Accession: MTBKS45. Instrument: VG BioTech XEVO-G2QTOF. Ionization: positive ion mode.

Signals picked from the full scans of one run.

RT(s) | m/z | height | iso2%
657 | 438.376 | 5.7e2 | -
657 | 249.206 | 4.6e2 | -
657 | 738.424 | 3.0e2 | -
657 | 136.022 | 4.3e2 | -
657 | 656.278 | 4.2e2 | -
657 | 133.080 | 3.9e2 | -
657 | 209.189 | 2.7e2 | -
657 | 403.236 | 4.2e2 | -
657 | 502.380 | 3.5e2 | -
657 | 438.384 | 3.5e2 | -
657 | 482.408 | 5.0e2 | -
657 | 527.433 | 4.5e2 | -
657 | 688.519 | 3.6e2 | -
657 | 227.204 | 3.3e2 | -
658 | 377.324 | 6.5e2 | -
658 | 181.121 | 3.5e2 | -
658 | 656.272 | 3.0e2 | -
658 | 502.371 | 3.0e2 | -
658 | 627.658 | 5.0e2 | -
658 | 659.507 | 3.9e2 | -
658 | 644.493 | 3.5e2 | -
658 | 333.297 | 3.3e2 | -
658 | 236.169 | 3.0e2 | -
658 | 639.274 | 2.8e2 | -
658 | 428.339 | 2.9e2 | -
658 | 378.328 | 2.8e2 | -
658 | 228.195 | 2.7e2 | -
658 | 336.324 | 5.3e2 | -
658 | 694.398 | 4.8e2 | -
658 | 483.409 | 3.6e2 | -
658 | 251.186 | 3.2e2 | -
658 | 150.028 | 2.8e2 | -
658 | 228.235 | 5.9e2 | -
658 | 207.156 | 2.8e2 | -
658 | 421.348 | 4.7e2 | -
658 | 546.406 | 4.0e2 | -
659 | 114.090 | 3.4e2 | -
659 | 650.371 | 4.6e2 | -
659 | 199.183 | 3.9e2 | -
659 | 352.317 | 3.7e2 | -
659 | 746.578 | 3.3e2 | -
659 | 333.302 | 4.7e2 | -
659 | 606.354 | 4.4e2 | -
659 | 109.101 | 3.0e2 | -
659 | 502.364 | 3.0e2 | -
659 | 282.277 | 6.3e2 | -
659 | 600.470 | 4.9e2 | -
659 | 184.170 | 4.7e2 | -
659 | 170.152 | 2.9e2 | -
659 | 195.139 | 5.5e2 | -
659 | 179.059 | 4.1e2 | -
659 | 607.357 | 3.3e2 | -
659 | 381.238 | 2.8e2 | -
659 | 165.163 | 2.7e2 | -
659 | 557.440 | 2.7e2 | -
659 | 205.086 | 3.5e2 | -
659 | 562.325 | 6.2e2 | -
659 | 616.405 | 3.6e2 | -
659 | 149.131 | 3.2e2 | -
660 | 518.293 | 3.8e2 | -
660 | 279.160 | 4.9e2 | -
660 | 338.335 | 4.5e2 | -
660 | 606.344 | 4.1e2 | -
660 | 391.285 | 6.4e2 | -
660 | 251.045 | 6.2e2 | -
660 | 282.279 | 3.8e2 | -
660 | 195.134 | 4.1e2 | -
660 | 435.286 | 3.3e2 | -
660 | 556.447 | 6.1e2 | -
660 | 136.024 | 4.2e2 | -
660 | 600.460 | 2.7e2 | -
660 | 639.292 | 4.4e2 | -
660 | 451.364 | 3.4e2 | -
660 | 509.399 | 2.7e2 | -
661 | 790.585 | 5.0e2 | -
661 | 425.362 | 2.8e2 | -
661 | 747.559 | 4.5e2 | -
661 | 790.597 | 3.3e2 | -
661 | 207.157 | 3.3e2 | -
661 | 271.189 | 3.0e2 | -
661 | 380.335 | 5.2e2 | -
661 | 251.049 | 4.3e2 | -
661 | 179.064 | 3.3e2 | -
661 | 133.080 | 4.0e2 | -
661 | 615.501 | 3.9e2 | -
661 | 275.257 | 4.5e2 | -
661 | 378.327 | 3.5e2 | -
661 | 249.205 | 6.1e2 | -
661 | 385.289 | 3.6e2 | -
661 | 429.315 | 3.2e2 | -
661 | 103.074 | 3.1e2 | -
661 | 171.099 | 2.7e2 | -
661 | 407.336 | 5.8e2 | -
661 | 364.310 | 4.6e2 | -
661 | 207.160 | 4.4e2 | -
661 | 445.125 | 3.5e2 | -
661 | 199.181 | 3.3e2 | -
661 | 282.222 | 3.1e2 | -
661 | 487.363 | 2.8e2 | -
662 | 398.233 | 3.3e2 | -
